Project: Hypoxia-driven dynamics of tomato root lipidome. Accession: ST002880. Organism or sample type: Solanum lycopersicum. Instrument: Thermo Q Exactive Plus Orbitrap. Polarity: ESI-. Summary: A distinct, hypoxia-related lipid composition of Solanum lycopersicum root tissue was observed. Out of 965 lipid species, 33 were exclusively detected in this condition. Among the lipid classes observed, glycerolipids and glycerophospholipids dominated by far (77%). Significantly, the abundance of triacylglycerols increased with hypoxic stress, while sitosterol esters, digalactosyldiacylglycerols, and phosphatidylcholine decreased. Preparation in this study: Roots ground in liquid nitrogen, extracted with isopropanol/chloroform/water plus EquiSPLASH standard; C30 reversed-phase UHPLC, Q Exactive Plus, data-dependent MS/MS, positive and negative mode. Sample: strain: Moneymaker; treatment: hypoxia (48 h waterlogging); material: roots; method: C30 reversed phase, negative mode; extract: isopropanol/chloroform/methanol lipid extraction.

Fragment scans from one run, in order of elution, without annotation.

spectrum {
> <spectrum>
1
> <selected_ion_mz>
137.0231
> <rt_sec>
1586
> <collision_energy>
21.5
idx	m/z	int
1	85.9088	199
2	93.0329	1000
3	93.0441	475
4	133.1552	220
5	137.0232	980
}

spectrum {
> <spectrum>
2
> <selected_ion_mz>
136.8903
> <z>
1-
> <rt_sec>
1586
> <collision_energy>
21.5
idx	m/z	int
1	93.0331	113
2	93.0443	61
3	136.8905	1000
}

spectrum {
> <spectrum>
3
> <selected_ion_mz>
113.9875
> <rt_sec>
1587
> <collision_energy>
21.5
idx	m/z	int
1	59.0486	48
2	68.9942	1000
3	69.9976	856
4	97.9296	134
5	113.9876	188
}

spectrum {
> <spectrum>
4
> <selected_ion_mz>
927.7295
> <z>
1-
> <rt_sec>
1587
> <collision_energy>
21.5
idx	m/z	int
1	69.5081	205
2	69.5121	1000
3	97.2649	124
4	253.6834	84
5	258.6292	75
6	272.9273	77
7	305.4259	87
8	464.3975	81
9	647.7487	81
}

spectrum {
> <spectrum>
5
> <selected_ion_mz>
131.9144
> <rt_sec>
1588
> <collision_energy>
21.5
idx	m/z	int
1	63.0803	18
2	71.0455	69
3	99.9243	111
4	100.9319	43
5	115.9193	1000
}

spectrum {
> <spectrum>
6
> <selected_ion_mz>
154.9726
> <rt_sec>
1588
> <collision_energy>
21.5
idx	m/z	int
1	55.0334	15
2	58.9899	108
3	60.9856	318
4	68.9942	165
5	87.0073	18
6	99.9235	19
7	101.0365	18
8	111.0802	43
9	112.9842	1000
10	154.9729	39
}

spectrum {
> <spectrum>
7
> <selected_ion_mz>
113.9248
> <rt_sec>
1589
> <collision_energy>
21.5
idx	m/z	int
1	59.0254	23
2	59.0487	41
3	68.9942	1000
4	69.9976	911
5	97.9299	97
6	111.0234	26
7	113.9248	821
}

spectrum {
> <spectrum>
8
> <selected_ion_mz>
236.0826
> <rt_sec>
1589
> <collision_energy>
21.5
idx	m/z	int
1	91.9298	331
2	98.9564	131
3	103.9189	312
4	105.0523	128
5	170.9487	135
6	174.0089	282
7	176.0247	824
8	177.9843	122
9	178.0398	1000
10	190.9280	148
11	203.8997	147
12	203.9397	170
13	236.0822	350
}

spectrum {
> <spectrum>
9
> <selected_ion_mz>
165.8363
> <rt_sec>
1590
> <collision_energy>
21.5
idx	m/z	int
1	125.9992	46
2	165.8363	1000
}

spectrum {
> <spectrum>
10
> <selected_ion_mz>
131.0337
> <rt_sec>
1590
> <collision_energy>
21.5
idx	m/z	int
1	50.9323	100
2	85.0643	201
3	87.0435	601
4	90.1107	105
5	99.9245	516
6	107.9637	102
7	113.9248	1000
8	131.0331	300
}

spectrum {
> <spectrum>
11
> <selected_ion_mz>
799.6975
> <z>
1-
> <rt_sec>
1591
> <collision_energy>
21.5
idx	m/z	int
1	70.0967	45
2	70.1010	54
3	263.7657	12
4	755.7057	43
5	799.6977	1000
}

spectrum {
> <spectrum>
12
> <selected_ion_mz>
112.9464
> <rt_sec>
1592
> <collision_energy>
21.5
idx	m/z	int
1	59.0487	16
2	68.9942	1000
}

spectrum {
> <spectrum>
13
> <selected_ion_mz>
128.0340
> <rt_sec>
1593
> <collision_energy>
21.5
idx	m/z	int
1	54.7725	103
2	70.3707	870
3	84.5278	103
4	85.4674	109
5	128.0340	1000
}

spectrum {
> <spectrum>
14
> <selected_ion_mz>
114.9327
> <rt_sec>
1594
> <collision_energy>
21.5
idx	m/z	int
1	63.0960	27
2	68.9943	306
3	97.9297	80
4	99.9242	348
5	114.9327	1000
}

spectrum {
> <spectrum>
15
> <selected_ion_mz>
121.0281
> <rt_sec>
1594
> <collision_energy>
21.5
idx	m/z	int
1	68.2396	36
2	70.8110	92
3	70.8152	119
4	97.3434	33
5	118.7042	37
6	121.0281	1000
}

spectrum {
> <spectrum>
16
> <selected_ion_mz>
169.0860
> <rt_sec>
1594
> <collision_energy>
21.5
idx	m/z	int
1	70.0748	637
2	71.0484	111
3	95.0124	59
4	125.0958	1000
5	169.0860	356
}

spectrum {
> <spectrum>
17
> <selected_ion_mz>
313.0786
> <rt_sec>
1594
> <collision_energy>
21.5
idx	m/z	int
1	75.0071	176
2	91.0205	1000
3	112.9837	56
4	144.9220	56
5	163.8390	182
}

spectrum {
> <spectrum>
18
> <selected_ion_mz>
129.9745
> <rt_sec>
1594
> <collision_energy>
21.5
idx	m/z	int
1	61.9868	1000
2	113.9246	718
}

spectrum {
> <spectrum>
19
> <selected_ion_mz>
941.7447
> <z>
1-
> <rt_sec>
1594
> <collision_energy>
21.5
idx	m/z	int
1	167.9487	653
2	339.3285	911
3	393.8546	806
4	400.7640	841
5	410.3601	870
6	564.2203	1000
7	597.8053	806
8	651.0159	850
9	666.4254	938
10	717.8959	847
}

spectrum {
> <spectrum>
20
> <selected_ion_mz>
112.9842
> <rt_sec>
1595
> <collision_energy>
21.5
idx	m/z	int
1	59.0487	16
2	68.9942	1000
3	112.9842	97
}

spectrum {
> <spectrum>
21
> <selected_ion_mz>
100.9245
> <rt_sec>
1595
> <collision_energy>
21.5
idx	m/z	int
1	99.9243	375
2	100.9245	417
3	100.9321	1000
4	100.9661	24
}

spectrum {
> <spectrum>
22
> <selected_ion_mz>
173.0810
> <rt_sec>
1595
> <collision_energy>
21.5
idx	m/z	int
1	52.9699	63
2	59.0124	97
3	99.9243	148
4	111.0802	538
5	115.9196	81
6	116.9269	87
7	128.8798	71
8	129.8780	298
9	149.0674	82
10	173.0809	1000
}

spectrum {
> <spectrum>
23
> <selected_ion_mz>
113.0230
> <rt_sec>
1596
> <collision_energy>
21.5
idx	m/z	int
1	59.0487	16
2	68.9942	1000
}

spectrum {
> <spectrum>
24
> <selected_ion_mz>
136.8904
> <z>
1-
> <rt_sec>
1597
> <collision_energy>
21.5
idx	m/z	int
1	93.0331	157
2	93.0443	49
3	136.8905	1000
}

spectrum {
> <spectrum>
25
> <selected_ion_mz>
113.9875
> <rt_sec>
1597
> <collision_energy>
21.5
idx	m/z	int
1	57.0331	26
2	59.0488	23
3	68.9942	1000
4	69.9976	942
5	97.9297	48
6	113.9876	189
}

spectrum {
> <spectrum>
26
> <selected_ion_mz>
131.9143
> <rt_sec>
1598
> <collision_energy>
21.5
idx	m/z	int
1	64.2882	24
2	68.5443	24
3	70.6214	164
4	97.2679	27
5	99.9242	164
6	100.9321	65
7	108.2677	26
8	115.9193	1000
}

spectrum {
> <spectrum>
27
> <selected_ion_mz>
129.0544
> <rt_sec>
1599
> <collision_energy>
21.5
idx	m/z	int
1	85.0280	1000
2	92.0313	770
3	101.0230	912
}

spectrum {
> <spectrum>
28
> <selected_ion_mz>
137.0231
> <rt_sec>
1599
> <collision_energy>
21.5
idx	m/z	int
1	93.0332	1000
2	93.0441	181
3	95.8940	131
4	108.0207	163
5	137.0231	848
}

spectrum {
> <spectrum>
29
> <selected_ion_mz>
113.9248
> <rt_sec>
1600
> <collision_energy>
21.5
idx	m/z	int
1	57.0330	30
2	59.0486	23
3	68.9942	1000
4	69.9976	830
5	97.9299	63
6	113.9249	508
}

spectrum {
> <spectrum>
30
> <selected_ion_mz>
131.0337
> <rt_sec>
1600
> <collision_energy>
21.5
idx	m/z	int
1	85.0645	209
2	87.0435	548
3	99.9244	533
4	113.9248	1000
5	131.0338	326
}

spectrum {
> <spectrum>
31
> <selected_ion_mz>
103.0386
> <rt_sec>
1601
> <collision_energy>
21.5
idx	m/z	int
1	55.0680	81
2	57.0331	1000
3	59.0487	204
4	94.0865	75
5	103.0386	260
}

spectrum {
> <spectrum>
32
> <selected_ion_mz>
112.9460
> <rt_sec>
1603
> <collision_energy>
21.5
idx	m/z	int
1	59.0487	17
2	68.9942	1000
}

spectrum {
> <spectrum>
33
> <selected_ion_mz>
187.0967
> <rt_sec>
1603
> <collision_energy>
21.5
idx	m/z	int
1	69.9162	453
2	99.9240	59
3	113.9249	54
4	115.9191	56
5	125.0958	390
6	142.8967	168
7	143.8972	154
8	152.1356	36
9	158.8922	204
10	159.8925	292
11	187.0967	1000
}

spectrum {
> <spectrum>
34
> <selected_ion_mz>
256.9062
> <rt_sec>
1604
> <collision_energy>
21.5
idx	m/z	int
1	93.9959	41
2	112.9841	58
3	162.8868	56
4	198.8638	1000
}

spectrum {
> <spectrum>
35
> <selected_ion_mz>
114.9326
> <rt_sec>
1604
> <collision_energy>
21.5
idx	m/z	int
1	68.9942	323
2	69.9974	21
3	97.9295	111
4	99.9243	373
5	114.9327	1000
}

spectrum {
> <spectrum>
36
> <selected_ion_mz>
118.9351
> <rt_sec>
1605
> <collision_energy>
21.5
idx	m/z	int
1	100.9245	1000
2	101.9226	287
}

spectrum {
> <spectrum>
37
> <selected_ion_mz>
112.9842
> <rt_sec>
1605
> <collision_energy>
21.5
idx	m/z	int
1	59.0487	13
2	68.9942	1000
3	112.9842	98
}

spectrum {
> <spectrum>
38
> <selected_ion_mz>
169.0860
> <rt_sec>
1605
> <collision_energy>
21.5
idx	m/z	int
1	71.0487	72
2	97.0646	76
3	125.0589	77
4	125.0960	1000
5	169.0859	424
}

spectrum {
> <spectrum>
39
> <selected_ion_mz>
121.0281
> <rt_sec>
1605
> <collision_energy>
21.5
idx	m/z	int
1	90.9409	29
2	111.0357	31
3	121.0282	1000
}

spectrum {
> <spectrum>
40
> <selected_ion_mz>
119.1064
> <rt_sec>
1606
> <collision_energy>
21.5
idx	m/z	int
1	55.9055	153
2	77.0627	141
3	100.9245	1000
4	101.9223	377
}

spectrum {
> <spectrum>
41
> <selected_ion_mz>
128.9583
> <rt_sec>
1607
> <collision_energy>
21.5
idx	m/z	int
1	85.0278	1000
}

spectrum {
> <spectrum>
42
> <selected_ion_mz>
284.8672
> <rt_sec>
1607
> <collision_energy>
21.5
idx	m/z	int
1	112.9840	181
2	146.9519	66
3	158.8894	85
4	178.8652	68
5	210.2449	83
6	232.0171	68
7	238.8175	73
8	252.8769	1000
}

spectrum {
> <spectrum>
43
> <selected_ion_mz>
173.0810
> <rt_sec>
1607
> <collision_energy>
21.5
idx	m/z	int
1	111.0799	543
2	116.9271	130
3	129.8779	280
4	173.0808	1000
}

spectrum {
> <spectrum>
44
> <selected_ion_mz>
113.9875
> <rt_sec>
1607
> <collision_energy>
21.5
idx	m/z	int
1	53.0141	19
2	57.0302	18
3	57.0329	24
4	59.0487	43
5	68.9942	1000
6	69.9976	921
7	76.1047	20
8	97.9298	82
9	113.9874	166
}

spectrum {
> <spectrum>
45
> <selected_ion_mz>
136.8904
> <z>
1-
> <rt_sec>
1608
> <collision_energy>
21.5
idx	m/z	int
1	93.0330	115
2	93.0442	64
3	100.9922	21
4	136.8905	1000
}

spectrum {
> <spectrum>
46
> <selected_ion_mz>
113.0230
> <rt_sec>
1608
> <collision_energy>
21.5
idx	m/z	int
1	59.0487	17
2	68.9942	1000
}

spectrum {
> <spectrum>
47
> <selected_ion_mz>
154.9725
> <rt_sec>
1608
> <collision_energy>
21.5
idx	m/z	int
1	58.9900	141
2	60.9856	262
3	68.9942	179
4	112.9842	1000
5	117.9656	22
6	144.1446	23
}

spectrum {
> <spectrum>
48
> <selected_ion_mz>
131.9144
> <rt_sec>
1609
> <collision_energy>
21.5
idx	m/z	int
1	96.0000	13
2	99.9243	93
3	100.9320	53
4	115.9193	1000
}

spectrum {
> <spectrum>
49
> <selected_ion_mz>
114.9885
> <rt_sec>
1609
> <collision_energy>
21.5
idx	m/z	int
1	68.9941	605
2	70.9247	248
3	97.9297	195
4	99.9243	1000
5	114.9882	55
}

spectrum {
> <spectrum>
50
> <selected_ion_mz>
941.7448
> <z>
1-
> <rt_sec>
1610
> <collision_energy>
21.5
idx	m/z	int
1	110.0498	822
2	195.0086	776
3	311.7037	721
4	729.0151	1000
}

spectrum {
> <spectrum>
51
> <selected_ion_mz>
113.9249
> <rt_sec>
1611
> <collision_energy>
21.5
idx	m/z	int
1	57.0330	26
2	59.0485	36
3	68.9942	1000
4	69.9976	878
5	97.9297	63
6	98.1278	16
7	113.9248	541
}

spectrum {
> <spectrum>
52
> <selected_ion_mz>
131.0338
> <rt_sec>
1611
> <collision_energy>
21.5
idx	m/z	int
1	85.0646	116
2	87.0439	524
3	98.9379	124
4	99.9243	583
5	110.8848	98
6	113.9247	1000
7	131.0337	279
}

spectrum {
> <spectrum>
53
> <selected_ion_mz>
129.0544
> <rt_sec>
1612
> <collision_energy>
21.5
idx	m/z	int
1	70.1000	1000
2	85.0278	182
3	101.0223	136
4	129.0544	104
}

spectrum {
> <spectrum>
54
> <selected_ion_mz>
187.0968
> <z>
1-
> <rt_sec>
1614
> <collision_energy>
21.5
idx	m/z	int
1	115.9192	63
2	125.0957	395
3	142.8969	67
4	143.8976	110
5	144.0163	44
6	158.8918	153
7	159.8926	205
8	187.0967	1000
}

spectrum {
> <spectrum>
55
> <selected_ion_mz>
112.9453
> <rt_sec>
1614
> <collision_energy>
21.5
idx	m/z	int
1	59.0487	17
2	68.9942	1000
3	69.9962	16
}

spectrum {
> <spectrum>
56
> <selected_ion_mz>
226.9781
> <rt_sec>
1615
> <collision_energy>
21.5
idx	m/z	int
1	68.9942	71
2	112.9842	1000
3	158.9746	19
}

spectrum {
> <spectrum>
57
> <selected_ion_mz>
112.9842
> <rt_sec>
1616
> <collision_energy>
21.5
idx	m/z	int
1	59.0488	14
2	68.9942	1000
3	112.9842	97
}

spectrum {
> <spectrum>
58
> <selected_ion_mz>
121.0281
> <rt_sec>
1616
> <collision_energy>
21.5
idx	m/z	int
1	63.5395	30
2	69.7474	337
3	94.0281	29
4	112.1975	24
5	121.0281	1000
}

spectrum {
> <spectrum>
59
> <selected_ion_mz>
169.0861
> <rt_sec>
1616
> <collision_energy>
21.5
idx	m/z	int
1	69.0839	51
2	71.0486	65
3	73.9558	48
4	98.0374	53
5	125.0958	1000
6	134.8636	58
7	145.1008	54
8	169.0860	430
}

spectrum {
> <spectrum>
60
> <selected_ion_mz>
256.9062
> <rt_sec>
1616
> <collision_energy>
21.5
idx	m/z	int
1	96.0102	39
2	112.9839	39
3	162.8869	77
4	198.8637	1000
}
